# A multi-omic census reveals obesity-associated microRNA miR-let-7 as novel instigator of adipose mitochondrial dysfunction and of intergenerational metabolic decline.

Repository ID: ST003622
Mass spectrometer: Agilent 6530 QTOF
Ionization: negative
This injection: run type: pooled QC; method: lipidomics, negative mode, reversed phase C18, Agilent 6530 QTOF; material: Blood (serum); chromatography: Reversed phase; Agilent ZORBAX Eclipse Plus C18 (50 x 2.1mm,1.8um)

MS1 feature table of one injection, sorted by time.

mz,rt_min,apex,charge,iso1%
447.026,11.14,2.6e3,-,-
256.240,11.14,2.5e3,-,-
319.234,11.14,2.3e3,-,-
423.142,11.14,1.8e3,-,-
356.969,11.14,1.7e3,-,-
299.149,11.14,1.6e3,-,-
736.994,11.14,1.2e3,-,-
395.392,11.14,1.1e3,-,-
261.139,11.14,1.1e3,-,-
225.030,11.15,2.0e3,-,-
219.011,11.15,1.6e3,-,-
294.184,11.15,1.5e3,-,-
335.222,11.15,1.1e3,-,-
373.209,11.16,1.1e3,-,-
155.009,11.17,3.0e3,-,-
1647.981,11.17,1.6e3,-,-
367.361,11.17,1.6e3,-,-
233.031,11.17,1.4e3,-,-
483.143,11.17,1.1e3,-,-
159.081,11.18,2.4e3,-,-
337.233,11.18,2.2e3,-,-
301.011,11.18,1.4e3,-,-
238.999,11.18,1.4e3,-,-
121.034,11.19,2.6e3,-,-
390.006,11.19,1.9e3,-,-
956.982,11.19,1.8e3,-,-
339.203,11.19,1.4e3,-,-
308.004,11.19,1.4e3,-,-
415.309,11.19,1.3e3,-,-
373.201,11.19,1.2e3,-,-
717.026,11.19,1.1e3,-,-
217.126,11.19,2.4e3,-,-
353.207,11.19,2.4e3,-,-
531.008,11.19,2.1e3,-,-
198.979,11.19,1.9e3,-,-
474.405,11.19,1.5e3,-,-
284.270,11.19,1.5e3,-,-
605.008,11.19,1.5e3,-,-
276.996,11.20,3.0e3,-,-
225.026,11.20,1.9e3,-,-
